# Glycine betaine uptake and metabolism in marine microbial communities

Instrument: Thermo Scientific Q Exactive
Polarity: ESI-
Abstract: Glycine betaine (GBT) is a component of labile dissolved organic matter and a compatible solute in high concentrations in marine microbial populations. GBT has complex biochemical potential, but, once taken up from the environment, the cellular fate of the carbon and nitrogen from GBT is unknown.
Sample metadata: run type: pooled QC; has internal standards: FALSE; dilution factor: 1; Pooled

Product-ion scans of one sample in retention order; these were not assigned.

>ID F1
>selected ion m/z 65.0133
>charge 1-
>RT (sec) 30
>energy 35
MZ,height %
65.013,100
64.005,5
64.986,1

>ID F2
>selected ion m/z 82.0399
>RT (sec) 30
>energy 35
MZ,height %
82.040,100
66.009,14
64.018,9
65.997,7
56.927,5

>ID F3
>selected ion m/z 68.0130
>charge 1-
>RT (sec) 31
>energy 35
MZ,height %
68.013,100
50.002,80
65.997,4
55.725,3
62.501,3
50.652,2
53.583,2

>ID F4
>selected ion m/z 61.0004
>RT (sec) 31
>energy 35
MZ,height %
60.992,100
60.966,1
61.016,1

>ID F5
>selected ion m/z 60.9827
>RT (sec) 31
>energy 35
MZ,height %
60.992,100
60.966,1
61.016,1

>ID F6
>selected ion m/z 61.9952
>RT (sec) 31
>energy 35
MZ,height %
61.987,100
61.995,31

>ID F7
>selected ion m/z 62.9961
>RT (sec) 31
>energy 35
MZ,height %
62.996,100

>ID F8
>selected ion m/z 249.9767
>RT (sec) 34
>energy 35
MZ,height %
249.977,100
117.963,2
83.005,2
163.202,2

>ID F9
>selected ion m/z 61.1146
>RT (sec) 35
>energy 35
MZ,height %
60.992,100

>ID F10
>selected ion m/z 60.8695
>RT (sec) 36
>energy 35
MZ,height %
60.992,100

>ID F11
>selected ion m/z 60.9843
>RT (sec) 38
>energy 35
MZ,height %
60.992,100

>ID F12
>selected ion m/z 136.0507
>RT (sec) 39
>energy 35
MZ,height %
109.941,100
136.051,2

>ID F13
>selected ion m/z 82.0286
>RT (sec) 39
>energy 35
MZ,height %
82.029,100
66.009,21
60.041,8
61.924,8
55.896,7

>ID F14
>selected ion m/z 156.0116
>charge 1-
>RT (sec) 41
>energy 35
MZ,height %
156.012,100
92.049,70
79.980,5
78.972,5

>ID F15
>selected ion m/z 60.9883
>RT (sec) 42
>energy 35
MZ,height %
60.992,100

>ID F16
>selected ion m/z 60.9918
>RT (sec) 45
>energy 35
MZ,height %
60.992,100

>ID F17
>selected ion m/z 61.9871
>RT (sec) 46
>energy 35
MZ,height %
61.987,100
61.995,37
60.992,1

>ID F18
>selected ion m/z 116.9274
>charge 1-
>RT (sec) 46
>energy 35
MZ,height %
116.927,100
99.925,25
73.028,1

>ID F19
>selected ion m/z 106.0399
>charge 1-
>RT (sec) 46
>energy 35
MZ,height %
106.040,100
65.013,18
64.018,14
79.029,1

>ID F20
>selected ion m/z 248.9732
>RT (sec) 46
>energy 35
MZ,height %
248.973,100

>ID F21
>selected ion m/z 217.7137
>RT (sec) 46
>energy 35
MZ,height %
200.851,100
117.928,62
163.078,31
51.052,29
59.090,27
80.061,26

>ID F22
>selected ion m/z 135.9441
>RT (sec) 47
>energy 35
MZ,height %
109.941,100
135.944,48

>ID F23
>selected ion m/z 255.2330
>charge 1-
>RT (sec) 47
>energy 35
MZ,height %
255.233,100
220.964,1
220.955,1
220.945,1
151.118,1

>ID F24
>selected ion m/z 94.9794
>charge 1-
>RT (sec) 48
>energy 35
MZ,height %
76.969,100
94.979,47

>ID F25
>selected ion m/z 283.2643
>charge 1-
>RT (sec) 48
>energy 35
MZ,height %
283.264,100
251.222,1
238.143,1
217.154,1
76.927,1
97.909,1

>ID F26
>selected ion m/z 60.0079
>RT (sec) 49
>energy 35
MZ,height %
59.984,100
60.008,83

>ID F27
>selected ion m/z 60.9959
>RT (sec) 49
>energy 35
MZ,height %
60.992,100

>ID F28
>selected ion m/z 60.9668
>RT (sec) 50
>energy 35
MZ,height %
60.992,100

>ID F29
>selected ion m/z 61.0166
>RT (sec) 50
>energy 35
MZ,height %
60.992,100

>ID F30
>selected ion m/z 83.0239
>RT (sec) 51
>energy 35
MZ,height %
83.024,100
68.000,2
52.010,1
72.882,1

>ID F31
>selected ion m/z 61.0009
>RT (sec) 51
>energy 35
MZ,height %
60.992,100

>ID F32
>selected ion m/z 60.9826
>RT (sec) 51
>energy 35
MZ,height %
60.992,100

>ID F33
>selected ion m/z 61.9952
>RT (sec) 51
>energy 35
MZ,height %
61.987,100
61.995,40
60.992,1

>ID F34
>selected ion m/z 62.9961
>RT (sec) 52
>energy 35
MZ,height %
62.996,100

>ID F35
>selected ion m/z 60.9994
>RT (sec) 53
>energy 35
MZ,height %
60.992,100

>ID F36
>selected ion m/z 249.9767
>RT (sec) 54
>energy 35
MZ,height %
249.978,100
195.232,3
176.037,2
130.859,2
66.055,2
82.059,2
114.948,2

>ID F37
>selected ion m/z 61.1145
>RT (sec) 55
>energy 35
MZ,height %
60.992,100

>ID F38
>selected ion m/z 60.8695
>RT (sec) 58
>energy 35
MZ,height %
60.992,100

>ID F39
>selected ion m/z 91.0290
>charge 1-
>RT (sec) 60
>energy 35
MZ,height %
74.990,100
91.029,70
50.002,29
59.966,12
64.018,5
84.090,3

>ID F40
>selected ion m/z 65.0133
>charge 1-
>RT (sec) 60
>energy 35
MZ,height %
65.013,100
58.253,1
59.892,1

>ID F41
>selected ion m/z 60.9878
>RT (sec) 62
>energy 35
MZ,height %
60.992,100

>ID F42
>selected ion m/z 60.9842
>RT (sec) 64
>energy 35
MZ,height %
60.992,100

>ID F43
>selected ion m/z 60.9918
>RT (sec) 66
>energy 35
MZ,height %
60.992,100

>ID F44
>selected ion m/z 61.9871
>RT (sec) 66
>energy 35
MZ,height %
61.987,100
61.995,40
60.992,1

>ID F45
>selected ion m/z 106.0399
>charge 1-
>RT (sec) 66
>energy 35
MZ,height %
106.040,100
65.013,17
64.018,14
79.029,1
70.102,1
85.080,1

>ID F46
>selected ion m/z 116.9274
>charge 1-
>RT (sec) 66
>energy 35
MZ,height %
116.927,100
99.925,24
73.028,1

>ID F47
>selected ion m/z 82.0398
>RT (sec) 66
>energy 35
MZ,height %
82.040,100
66.009,17
65.997,7
69.924,5

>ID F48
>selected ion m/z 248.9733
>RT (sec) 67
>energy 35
MZ,height %
248.973,100

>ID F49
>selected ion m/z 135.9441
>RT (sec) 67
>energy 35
MZ,height %
109.941,100
135.944,45
109.040,2

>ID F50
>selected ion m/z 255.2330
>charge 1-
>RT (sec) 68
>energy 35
MZ,height %
255.233,100
123.100,1
129.992,1
95.049,1
108.031,1
189.914,1
54.021,1

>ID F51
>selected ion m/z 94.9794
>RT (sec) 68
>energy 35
MZ,height %
76.969,100
94.979,47

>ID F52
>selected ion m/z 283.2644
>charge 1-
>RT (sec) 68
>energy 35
MZ,height %
283.264,100
217.016,12
217.002,2
220.962,2
220.944,1
216.992,1
221.092,1

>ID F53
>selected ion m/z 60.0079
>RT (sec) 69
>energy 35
MZ,height %
60.008,100
55.947,1

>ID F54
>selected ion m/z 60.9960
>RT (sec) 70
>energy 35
MZ,height %
60.992,100

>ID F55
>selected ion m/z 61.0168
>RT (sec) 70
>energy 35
MZ,height %
60.992,100

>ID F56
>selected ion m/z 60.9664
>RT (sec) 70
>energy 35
MZ,height %
60.992,100

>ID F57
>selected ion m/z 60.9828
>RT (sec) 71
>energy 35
MZ,height %
60.992,100

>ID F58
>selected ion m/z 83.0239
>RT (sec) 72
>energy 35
MZ,height %
83.024,100
68.000,1
55.018,1
56.076,1

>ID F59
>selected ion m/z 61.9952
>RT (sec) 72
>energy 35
MZ,height %
61.987,100
61.995,43
60.992,1

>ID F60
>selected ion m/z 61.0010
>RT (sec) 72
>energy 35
MZ,height %
60.992,100

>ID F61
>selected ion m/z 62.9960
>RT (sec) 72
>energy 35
MZ,height %
62.996,100

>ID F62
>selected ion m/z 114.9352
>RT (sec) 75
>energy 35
MZ,height %
114.935,100
97.930,26
71.013,4
71.049,3
105.943,2

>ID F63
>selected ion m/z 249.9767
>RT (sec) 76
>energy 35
MZ,height %
249.977,100
140.154,2
55.962,2
